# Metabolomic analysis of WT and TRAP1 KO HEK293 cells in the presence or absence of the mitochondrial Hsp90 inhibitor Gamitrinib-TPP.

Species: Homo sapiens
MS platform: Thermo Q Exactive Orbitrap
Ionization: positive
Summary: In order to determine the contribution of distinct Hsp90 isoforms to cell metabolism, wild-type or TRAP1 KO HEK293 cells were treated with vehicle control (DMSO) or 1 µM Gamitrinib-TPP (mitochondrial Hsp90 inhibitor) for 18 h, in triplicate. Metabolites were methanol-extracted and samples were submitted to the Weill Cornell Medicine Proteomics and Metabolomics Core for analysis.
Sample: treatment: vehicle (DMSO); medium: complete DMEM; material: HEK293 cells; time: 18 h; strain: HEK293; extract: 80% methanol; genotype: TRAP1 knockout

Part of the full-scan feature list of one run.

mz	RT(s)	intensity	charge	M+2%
80.948	733	9.8e4	-	-
112.087	733	9.8e4	-	-
98.071	733	9.5e4	-	-
159.076	733	9.2e4	-	-
127.087	733	9.0e4	-	-
161.092	733	9.0e4	-	-
113.071	733	8.7e4	-	-
125.000	733	8.6e4	-	-
100.050	733	8.3e4	-	-
145.097	733	8.2e4	-	-
155.081	733	8.1e4	-	-
97.076	733	8.0e4	-	-
143.081	733	7.6e4	-	-
200.023	733	7.4e4	-	-
154.097	733	7.2e4	-	-
168.077	733	7.0e4	-	-
157.061	733	6.9e4	-	-
106.086	733	6.9e4	-	-
88.039	733	6.5e4	-	-
117.102	733	6.2e4	-	-
174.087	733	6.2e4	-	-
146.081	733	5.8e4	-	-
112.051	733	5.7e4	-	-
152.082	733	5.3e4	-	-
198.086	733	5.1e4	-	-
139.050	733	5.0e4	-	-
87.055	733	4.9e4	-	-
178.059	733	4.6e4	-	-
89.107	733	4.4e4	-	-
157.097	733	4.3e4	-	-
182.081	733	4.0e4	-	-
115.050	733	4.0e4	-	-
139.087	733	3.9e4	-	-
82.945	733	3.9e4	-	-
182.032	733	3.5e4	-	-
252.108	733	3.4e4	-	-
160.097	733	3.3e4	-	-
146.118	733	3.1e4	-	-
127.061	733	3.0e4	-	-
187.108	733	2.9e4	-	-
225.134	733	2.7e4	-	-
125.107	733	2.7e4	-	-
139.061	733	2.7e4	-	-
76.076	733	2.7e4	-	-
141.102	733	2.5e4	-	-
153.066	733	2.3e4	-	-
137.071	734	5.1e4	-	-
188.176	734	3.1e4	-	-
277.139	734	2.9e4	-	-
272.980	734	2.7e4	-	-
150.113	734	2.2e4	-	-
96.922	734	1.9e4	-	-
239.149	734	1.8e4	-	-
173.021	735	2.6e5	-	-
235.993	735	1.6e5	-	-
232.140	735	1.3e5	-	-
417.049	735	1.1e5	-	-
242.001	735	1.1e5	-	-
381.103	735	9.4e4	-	-
403.085	735	7.4e4	-	-
195.003	735	7.3e4	-	-
290.146	735	6.5e4	-	-
289.079	735	5.5e4	-	-
277.978	735	5.0e4	-	-
392.032	735	3.7e4	-	-
267.097	735	3.3e4	-	-
299.960	735	3.2e4	-	-
378.069	735	2.6e4	-	-
257.975	735	2.5e4	-	-
261.051	735	2.1e4	-	-
294.090	735	1.8e4	-	-
298.976	735	1.7e4	-	-
400.051	735	1.5e4	-	-
276.119	737	2.7e5	1	-
214.011	737	1.2e5	-	-
304.161	737	8.9e4	-	-
395.067	737	8.2e4	-	-
239.069	737	7.4e4	-	-
298.101	737	4.4e4	-	-
277.046	737	3.0e4	-	-
231.041	737	2.6e4	-	-
261.045	737	2.2e4	-	-
247.140	737	2.2e4	-	-
289.020	737	1.6e4	-	-
267.038	738	1.1e5	-	-
255.064	738	1.0e5	-	-
191.066	738	5.5e4	-	-
262.140	738	3.7e4	-	-
219.134	738	2.7e4	-	-
261.030	739	2.5e5	-	-
431.055	739	1.5e5	-	-
209.059	739	1.3e5	-	-
187.071	739	6.9e4	-	-
417.091	739	6.7e4	-	-
453.037	739	6.0e4	-	-
373.085	739	4.5e4	-	-
428.021	739	2.9e4	-	-
263.028	739	2.6e4	-	-
140.011	739	1.8e4	-	-
136.048	740	1.5e5	-	-
312.002	740	1.1e5	-	-
142.026	740	7.9e4	-	-
478.074	740	5.6e4	-	-
406.038	740	4.6e4	-	-
253.970	740	3.7e4	-	-
268.103	740	3.2e4	-	-
252.144	740	2.9e4	-	-
152.022	740	2.6e4	-	-
489.025	740	2.3e4	-	-
202.144	740	1.9e4	-	-
280.103	740	1.8e4	-	-
202.123	740	1.6e4	-	-
184.133	740	1.5e4	-	-
456.092	742	1.4e5	-	-
409.073	742	1.3e5	-	-
505.028	742	9.4e4	-	-
231.988	742	3.5e4	-	-
144.102	742	3.4e4	-	-
239.064	742	2.8e4	-	-
154.123	742	2.1e4	-	-
235.022	742	2.1e4	-	-
400.244	742	1.9e4	-	-
492.126	743	2.1e5	1	-
467.043	743	1.2e5	-	-
678.079	743	8.5e4	-	-
220.082	743	5.5e4	-	-
276.155	743	4.9e4	-	-
156.138	743	4.7e4	-	-
889.112	743	3.6e4	-	-
108.068	743	3.2e4	-	-
449.032	743	2.8e4	-	-
508.100	743	2.1e4	-	-
224.128	743	2.0e4	-	-
159.065	743	1.8e4	-	-
164.143	743	1.8e4	-	-
190.097	743	1.5e4	-	-
176.055	744	2.7e5	-	-
134.027	744	2.6e5	-	-
249.999	744	1.8e5	-	-
645.146	744	1.4e5	1	-
158.045	744	6.8e4	-	-
261.120	744	6.3e4	-	-
131.162	744	5.5e4	-	-
325.043	744	5.5e4	-	-
184.062	744	4.7e4	-	-
716.063	744	4.6e4	-	-
343.164	744	4.2e4	-	-
667.128	744	3.8e4	-	-
681.179	744	3.7e4	-	-
175.054	744	3.6e4	-	-
172.097	744	3.2e4	-	-
927.098	744	2.5e4	-	-
177.075	744	2.4e4	-	-
203.184	744	2.2e4	-	-
130.123	744	2.1e4	-	-
213.113	744	1.9e4	-	-
202.108	744	1.8e4	-	-
340.028	745	2.0e5	-	-
483.045	745	1.2e5	1	-
190.107	745	1.1e5	-	-
224.073	745	7.0e4	-	-
676.070	745	5.6e4	-	-
123.979	745	4.8e4	-	-
125.000	745	4.6e4	-	-
465.111	745	4.5e4	-	-
237.196	745	4.3e4	-	-
165.006	745	4.2e4	-	-
606.145	745	4.1e4	-	-
264.055	745	3.1e4	-	-
154.061	745	3.1e4	-	-
156.102	745	3.1e4	-	-
160.043	745	2.9e4	-	-
661.611	745	2.8e4	-	-
174.113	745	2.6e4	-	-
650.621	745	2.6e4	-	-
231.124	745	2.2e4	-	-
756.138	745	2.2e4	-	-
332.043	745	2.2e4	-	-
96.064	745	2.0e4	-	-
166.026	745	1.7e4	-	-
867.132	746	1.7e5	1	-
194.033	746	1.5e5	-	-
184.065	746	1.1e5	-	-
343.112	746	9.7e4	-	-
194.085	746	7.7e4	-	-
275.051	746	6.8e4	-	-
461.035	746	5.6e4	-	-
178.053	746	5.4e4	-	-
239.031	746	3.6e4	-	-
167.082	746	3.5e4	-	-
667.087	746	3.1e4	-	-
520.202	746	2.8e4	-	-
367.997	746	2.7e4	-	-
452.133	746	2.7e4	-	-
672.068	746	2.2e4	-	-
315.059	746	2.2e4	-	-
157.134	746	2.1e4	-	-
845.150	748	2.2e5	1	-
325.102	748	1.3e5	-	-
257.042	748	7.6e4	-	-
